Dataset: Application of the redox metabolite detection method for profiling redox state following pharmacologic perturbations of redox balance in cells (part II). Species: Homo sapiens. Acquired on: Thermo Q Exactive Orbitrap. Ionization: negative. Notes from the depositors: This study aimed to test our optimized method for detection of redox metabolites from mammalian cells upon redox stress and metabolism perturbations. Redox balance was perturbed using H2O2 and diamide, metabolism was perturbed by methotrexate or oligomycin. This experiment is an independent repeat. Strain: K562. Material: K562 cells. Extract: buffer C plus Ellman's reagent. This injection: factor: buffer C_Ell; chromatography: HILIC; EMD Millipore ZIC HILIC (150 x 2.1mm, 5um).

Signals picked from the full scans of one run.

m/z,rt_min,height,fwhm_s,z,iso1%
449.970,6.50,2.5e5,7,-,-
136.040,6.52,4.1e5,7,-,-
74.025,6.52,3.4e5,13,-,-
138.986,6.52,3.3e5,28,-,-
471.951,6.52,3.0e5,5,-,-
126.020,6.52,2.6e5,11,-,-
253.032,6.52,2.1e5,10,-,-
264.161,6.52,1.2e5,14,1,21
115.040,6.52,1.1e5,115,-,-
556.930,6.52,1.1e5,4,-,-
205.108,6.52,1.0e5,9,-,-
346.059,6.52,7.6e4,7,-,-
394.993,6.52,7.1e4,9,-,-
248.973,6.52,6.3e4,5,-,-
275.980,6.52,6.2e4,14,-,-
229.008,6.52,6.1e4,4,-,-
273.076,6.54,1.4e5,9,-,-
116.035,6.56,7.1e5,13,-,-
146.966,6.56,6.2e5,9,-,-
203.020,6.56,3.4e5,11,-,-
231.024,6.56,2.8e5,8,-,-
176.002,6.56,2.2e5,9,-,-
98.025,6.56,2.0e5,15,-,-
183.987,6.56,1.9e5,11,-,-
87.045,6.56,1.8e5,126,-,-
104.035,6.56,1.7e5,13,-,-
168.028,6.56,1.5e5,9,-,-
213.997,6.56,1.2e5,9,-,-
202.120,6.56,9.5e4,11,-,-
501.925,6.56,7.1e4,7,-,-
272.026,6.56,6.5e4,8,-,-
368.030,6.58,1.3e5,9,-,-
203.068,6.59,7.8e5,15,1,9
80.965,6.59,2.3e5,11,-,-
137.036,6.59,2.2e5,13,-,-
171.103,6.59,2.0e5,119,-,-
163.062,6.59,1.9e5,24,-,-
297.071,6.59,1.9e5,10,1,15
144.111,6.59,8.1e4,43,-,-
335.063,6.59,7.6e4,17,-,-
256.094,6.59,7.3e4,9,-,-
338.074,6.61,6.9e5,13,1,10
226.084,6.61,2.8e5,11,-,-
119.035,6.63,5.2e5,22,-,-
112.988,6.63,3.3e5,13,-,-
359.002,6.63,1.8e5,13,1,16
193.036,6.63,1.0e5,22,-,-
273.025,6.63,7.9e4,9,-,-
344.041,6.63,7.2e4,12,-,-
360.056,6.63,7.0e4,7,-,-
121.030,6.67,5.9e5,78,-,-
279.060,6.67,3.9e5,14,1,12
317.019,6.67,1.1e5,9,-,-
172.025,6.67,1.0e5,15,-,-
351.012,6.67,8.9e4,41,-,-
301.042,6.67,8.7e4,15,-,-
153.031,6.67,8.6e4,17,-,-
435.090,6.67,7.2e4,12,-,-
265.044,6.67,6.8e4,14,-,-
394.939,6.67,6.5e4,30,-,-
150.042,6.67,6.2e4,13,-,-
381.970,6.67,6.2e4,11,-,-
322.068,6.67,6.1e4,22,-,-
303.056,6.69,1.7e5,21,1,21
319.079,6.69,1.7e5,20,-,-
91.022,6.70,8.2e5,15,-,-
146.082,6.70,3.9e5,15,-,-
387.822,6.70,2.1e5,12,1,9
155.046,6.70,1.7e5,15,-,-
190.010,6.70,1.6e5,22,-,-
189.088,6.70,1.3e5,13,-,-
280.044,6.70,1.3e5,20,-,-
316.740,6.70,9.8e4,11,-,-
116.929,6.70,8.9e4,91,-,-
185.022,6.70,7.7e4,11,-,-
336.021,6.70,6.1e4,23,-,-
259.130,6.72,3.8e5,13,1,12
318.933,6.74,7.0e5,9,1,6
324.034,6.74,1.7e5,20,-,-
342.045,6.74,1.6e5,16,1,17
128.042,6.74,1.5e5,13,-,-
158.003,6.74,1.1e5,11,-,-
268.044,6.74,9.0e4,21,-,-
300.922,6.74,6.9e4,6,-,-
75.009,6.78,4.1e5,7,-,-
593.961,6.78,1.7e5,20,-,-
149.046,6.78,1.3e5,15,-,-
293.115,6.78,1.2e5,10,-,-
334.991,6.78,1.0e5,21,-,-
215.068,6.78,1.0e5,24,-,-
389.820,6.78,9.0e4,13,-,-
250.034,6.78,7.7e4,19,-,-
215.838,6.78,6.6e4,9,-,-
166.055,6.81,1.1e6,33,-,-
161.009,6.81,9.3e5,15,1,5
128.041,6.81,1.2e5,9,-,-
151.040,6.81,9.4e4,104,-,-
241.218,6.81,9.2e4,52,-,-
96.978,6.81,6.6e4,43,-,-
246.062,6.81,6.0e4,16,-,-
143.108,6.85,6.5e5,15,-,-
180.034,6.85,6.1e5,13,-,-
349.053,6.85,1.6e5,10,-,-
372.061,6.85,1.2e5,11,-,-
113.036,6.85,1.0e5,13,-,-
192.053,6.85,7.0e4,13,-,-
112.988,6.88,4.5e5,15,-,-
157.026,6.88,2.5e5,11,-,-
353.037,6.88,2.4e5,11,1,12
235.122,6.88,2.1e5,99,-,-
116.076,6.88,1.1e5,9,-,-
233.078,6.88,1.1e5,13,-,-
134.048,6.88,1.1e5,91,-,-
460.901,6.88,9.7e4,7,-,-
533.985,6.88,6.5e4,15,-,-
185.082,6.88,6.2e4,30,-,-
384.062,6.90,1.1e5,15,1,28
354.051,6.90,8.7e4,13,-,-
111.009,6.92,9.0e5,13,-,-
91.022,6.92,8.9e5,15,-,-
122.086,6.92,5.3e5,15,-,-
293.176,6.92,2.9e5,105,1,21
280.069,6.92,2.9e5,11,1,11
170.997,6.92,1.8e5,15,-,-
192.034,6.92,1.5e5,24,-,-
157.087,6.92,1.0e5,104,-,-
238.128,6.92,8.0e4,23,-,-
269.249,6.92,6.6e4,21,-,-
159.067,6.96,2.7e5,15,-,-
304.068,6.96,2.3e5,12,-,-
169.098,6.96,1.5e5,108,-,-
171.041,6.96,6.4e4,20,-,-
325.043,6.98,8.9e4,9,-,-
81.046,6.99,3.1e5,111,-,-
213.002,6.99,1.5e5,20,-,-
122.968,6.99,1.0e5,39,-,-
188.940,6.99,9.6e4,28,-,-
152.023,6.99,8.7e4,11,-,-
154.088,6.99,8.0e4,67,-,-
303.035,6.99,7.9e4,12,-,-
384.098,6.99,7.0e4,35,-,-
518.964,7.01,7.6e4,19,1,27
115.004,7.03,4.5e5,9,-,-
187.098,7.03,2.2e5,22,-,-
458.903,7.03,1.9e5,21,-,-
118.005,7.03,1.7e5,106,-,-
191.029,7.03,6.5e4,11,-,-
405.030,7.05,2.2e5,12,1,14
173.057,7.07,1.5e5,15,-,-
343.029,7.07,1.1e5,15,-,-
348.980,7.07,7.8e4,18,-,-
192.023,7.10,8.3e5,74,1,21
387.019,7.10,1.3e5,22,-,-
391.033,7.10,1.2e5,12,-,-
242.028,7.14,1.0e6,15,1,14
289.029,7.14,1.0e6,17,1,11
111.009,7.14,8.4e5,11,-,-
233.031,7.14,1.5e5,13,-,-
245.039,7.14,1.3e5,16,1,25
205.160,7.14,1.2e5,111,-,-
158.127,7.14,8.0e4,87,-,-
525.046,7.14,7.1e4,15,-,-
151.002,7.14,6.2e4,26,-,-
142.999,7.17,9.5e5,9,-,-
85.030,7.17,8.3e5,61,-,-
355.002,7.17,1.6e5,15,1,17
152.981,7.17,1.5e5,37,-,-
369.009,7.17,8.8e4,33,-,-
167.058,7.17,6.2e4,50,-,-
237.125,7.21,4.8e5,106,-,-
114.060,7.21,2.1e5,13,-,-
194.991,7.21,1.9e5,43,-,-
115.053,7.21,1.4e5,13,-,-
286.920,7.21,1.1e5,52,-,-
191.011,7.21,7.9e4,19,-,-
373.023,7.21,7.6e4,13,-,-
294.994,7.21,7.4e4,36,-,-
288.073,7.21,7.4e4,10,-,-
168.050,7.21,7.2e4,17,-,-
226.072,7.21,6.6e4,11,-,-
120.070,7.25,3.7e5,13,-,-
784.155,7.25,3.2e5,19,1,39
365.037,7.25,3.0e5,67,-,-
208.986,7.25,1.8e5,15,-,-
429.152,7.25,1.7e5,53,1,23
391.572,7.25,1.3e5,16,2,46
239.140,7.25,1.2e5,32,1,19
171.067,7.25,9.9e4,91,-,-
177.041,7.25,9.5e4,17,-,-
228.001,7.25,7.8e4,16,-,-
219.969,7.25,6.8e4,24,-,-
129.014,7.25,6.6e4,11,-,-
260.013,7.25,6.1e4,10,-,-
347.026,7.27,1.0e6,68,-,-
187.109,7.28,1.5e5,13,-,-
131.024,7.28,8.7e4,80,-,-
143.072,7.28,7.8e4,87,-,-
338.027,7.28,7.5e4,8,-,-
157.051,7.28,6.4e4,24,-,-
91.022,7.32,9.0e5,17,-,-
143.108,7.32,6.2e5,22,-,-
265.057,7.32,1.5e5,12,-,-
95.980,7.32,8.6e4,102,-,-
303.036,7.32,7.5e4,12,-,-
398.048,7.32,7.0e4,11,-,-
111.009,7.35,1.1e6,28,-,-
383.048,7.35,7.9e5,89,-,-
105.019,7.35,5.2e5,6,-,-
376.066,7.35,3.1e5,21,1,17
286.054,7.35,3.1e5,14,2,29
275.041,7.35,3.0e5,15,-,-
344.987,7.35,1.5e5,12,-,-
320.076,7.35,8.6e4,15,-,-
236.024,7.35,8.0e4,18,-,-
608.162,7.35,7.3e4,14,-,-
179.002,7.35,6.0e4,19,-,-
573.117,7.37,4.3e5,17,1,28
202.049,7.39,1.1e6,19,-,-
354.084,7.39,8.2e5,13,1,16
168.078,7.39,4.5e5,15,1,11
229.959,7.39,4.2e5,15,1,6
391.155,7.39,3.1e5,13,1,19
185.969,7.39,2.5e5,17,-,-
394.076,7.39,1.9e5,15,1,25
180.075,7.39,1.7e5,13,-,-
246.062,7.39,1.7e5,18,-,-
215.020,7.39,1.4e5,15,-,-
574.003,7.39,1.2e5,9,1,25
360.106,7.39,1.1e5,11,-,-
180.058,7.39,1.1e5,9,-,-
130.051,7.39,8.9e4,87,-,-
138.968,7.39,8.7e4,17,-,-
300.026,7.39,8.7e4,15,-,-
292.083,7.39,8.0e4,11,-,-
302.065,7.39,7.0e4,13,-,-
453.165,7.39,6.8e4,10,-,-
351.075,7.41,6.3e5,11,1,13
332.076,7.41,1.5e5,18,-,-
300.040,7.41,9.7e4,23,-,-
99.009,7.43,8.8e5,39,-,-
372.095,7.43,5.9e5,12,1,18
405.105,7.43,5.4e5,14,1,17
112.988,7.43,4.9e5,24,-,-
171.030,7.43,3.5e5,19,-,-
204.088,7.43,3.3e5,15,1,10
186.087,7.43,3.1e5,17,-,-
586.180,7.43,3.1e5,9,1,22
370.946,7.43,2.4e5,14,-,-
163.040,7.43,2.4e5,15,-,-
350.078,7.43,1.8e5,9,-,-
421.117,7.43,1.2e5,10,-,-
399.098,7.43,1.1e5,11,1,27
311.116,7.43,1.1e5,10,-,-
392.061,7.43,1.1e5,15,1,20
355.053,7.43,1.0e5,22,-,-
181.064,7.43,1.0e5,13,-,-
293.052,7.43,9.9e4,12,-,-
332.136,7.43,9.7e4,9,-,-
350.089,7.43,9.2e4,12,-,-
342.095,7.43,9.0e4,11,-,-
119.050,7.43,8.8e4,15,-,-
594.212,7.43,8.6e4,11,-,-
427.087,7.43,8.3e4,17,-,-
196.062,7.43,7.8e4,17,-,-
317.975,7.43,7.8e4,12,-,-
189.091,7.43,7.1e4,13,-,-
216.088,7.43,7.0e4,24,-,-
371.110,7.43,6.8e4,15,-,-
137.036,7.43,6.2e4,35,-,-
310.094,7.43,6.1e4,5,-,-
369.085,7.43,6.1e4,11,-,-
190.094,7.46,9.9e5,15,-,-
265.074,7.46,5.5e5,8,1,8
158.003,7.46,2.0e5,15,-,-
189.077,7.46,1.4e5,15,-,-
264.077,7.46,1.4e5,8,-,-
393.151,7.46,1.4e5,11,-,-
203.052,7.46,1.2e5,17,-,-
309.100,7.46,9.6e4,6,-,-
174.041,7.46,9.1e4,22,-,-
199.991,7.46,6.4e4,56,-,-
212.076,7.46,6.3e4,17,-,-
305.033,7.48,1.1e5,12,-,-
143.108,7.50,6.4e5,13,-,-
374.997,7.50,1.6e5,15,1,16
218.036,7.50,9.2e4,11,-,-
597.133,7.50,6.5e4,14,-,-
219.032,7.53,3.2e5,13,1,9
242.041,7.53,2.1e5,23,1,11
106.023,7.53,1.9e5,15,-,-
212.024,7.53,1.5e5,15,-,-
384.051,7.53,1.3e5,72,-,-
185.112,7.53,1.1e5,115,-,-
393.093,7.53,8.5e4,15,1,26
297.047,7.55,5.3e5,16,1,12
341.073,7.55,3.0e5,15,1,13
279.036,7.57,1.8e5,13,-,-
135.045,7.57,8.8e4,56,-,-
387.019,7.57,7.5e4,20,-,-
308.013,7.57,6.0e4,25,-,-
348.030,7.64,1.5e5,29,-,-
341.173,7.64,9.0e4,10,-,-
188.940,7.64,8.2e4,13,-,-
323.063,7.68,1.7e5,25,-,-
283.069,7.68,1.2e5,19,-,-
222.099,7.72,3.3e5,9,-,-
233.031,7.72,1.4e5,18,-,-
293.069,7.72,1.4e5,14,-,-
185.155,7.72,6.7e4,104,-,-
259.005,7.75,9.5e5,11,1,6
207.034,7.75,9.9e4,41,-,-
92.022,7.75,6.8e4,87,-,-
167.058,7.75,6.6e4,46,-,-
351.142,7.75,6.6e4,11,-,-
101.024,7.79,1.0e6,17,1,5
227.079,7.79,8.2e4,12,-,-
124.988,7.79,6.7e4,43,-,-
257.031,7.81,1.3e5,14,-,-
130.015,7.82,1.1e6,17,1,5
91.022,7.82,8.9e5,6,-,-
283.030,7.82,1.0e5,16,-,-
158.987,7.82,9.7e4,13,-,-
344.036,7.82,7.9e4,7,-,-
159.066,7.82,7.8e4,20,-,-
365.121,7.82,7.5e4,10,-,-
398.059,7.82,6.5e4,21,-,-
403.557,7.84,9.3e5,13,2,27
173.093,7.86,1.1e6,13,1,10
142.999,7.86,1.1e6,24,-,-
85.030,7.86,9.5e5,15,1,5
808.124,7.86,5.7e5,15,1,34
112.988,7.86,4.6e5,35,-,-
254.698,7.86,4.0e5,11,3,25
162.041,7.86,2.5e5,41,-,-
383.115,7.86,2.4e5,12,1,17
371.084,7.86,1.9e5,15,-,-
364.053,7.86,1.7e5,32,1,16
242.052,7.86,1.6e5,15,-,-
253.093,7.86,1.5e5,12,-,-
353.157,7.86,1.4e5,10,-,-
360.131,7.86,1.1e5,12,1,21
196.029,7.86,1.0e5,24,-,-
277.033,7.86,9.8e4,13,-,-
118.015,7.86,8.9e4,39,-,-
142.015,7.86,8.8e4,20,-,-
347.110,7.86,8.7e4,12,1,26
397.081,7.86,7.2e4,14,-,-
151.994,7.86,6.3e4,17,-,-
366.110,7.90,9.0e5,15,-,-
215.033,7.90,8.2e5,13,-,-
161.046,7.90,6.5e5,17,-,-
143.035,7.90,6.2e5,17,-,-
153.017,7.90,4.2e5,17,-,-
353.073,7.90,4.2e5,15,1,14
119.035,7.90,4.0e5,22,-,-
370.100,7.90,3.4e5,14,1,10
131.035,7.90,3.3e5,17,-,-
228.994,7.90,3.1e5,26,-,-
132.030,7.90,2.5e5,17,-,-
148.033,7.90,2.4e5,63,-,-
135.024,7.90,1.5e5,13,-,-
103.999,7.90,1.4e5,100,-,-
72.993,7.90,1.4e5,22,-,-
308.099,7.90,1.1e5,12,-,-
395.995,7.90,1.1e5,15,-,-
417.188,7.90,9.7e4,13,-,-
114.028,7.90,9.5e4,15,-,-
284.039,7.90,9.3e4,12,-,-
176.028,7.90,8.7e4,30,-,-
830.104,7.90,8.6e4,15,-,-
263.041,7.90,8.5e4,14,-,-
72.017,7.90,8.0e4,20,-,-
212.018,7.90,7.5e4,13,-,-
414.547,7.90,6.1e4,9,-,-
87.020,7.90,6.1e4,11,-,-
226.997,7.92,9.1e5,28,-,-
403.062,7.92,1.1e5,15,-,-
111.009,7.93,1.1e6,13,1,7
88.004,7.93,3.4e5,30,-,-
217.030,7.93,3.1e5,13,-,-
382.064,7.93,3.0e5,16,1,26
95.014,7.93,2.5e5,13,-,-
76.970,7.93,2.1e5,106,-,-
200.068,7.93,1.8e5,15,-,-
135.035,7.93,1.5e5,15,-,-
196.075,7.93,1.3e5,11,-,-
125.024,7.93,1.2e5,20,-,-
74.991,7.93,1.1e5,102,-,-
324.058,7.93,1.1e5,14,-,-
378.073,7.93,1.1e5,15,-,-
303.036,7.93,9.6e4,13,-,-
394.081,7.93,9.2e4,22,-,-
137.987,7.93,8.4e4,20,-,-
259.046,7.93,8.0e4,16,-,-
114.020,7.93,7.1e4,22,-,-
145.051,7.93,7.0e4,72,-,-
118.023,7.93,6.4e4,11,-,-
359.120,7.93,6.1e4,15,-,-
315.094,7.97,1.0e6,11,1,11
365.993,7.97,7.2e5,24,1,16
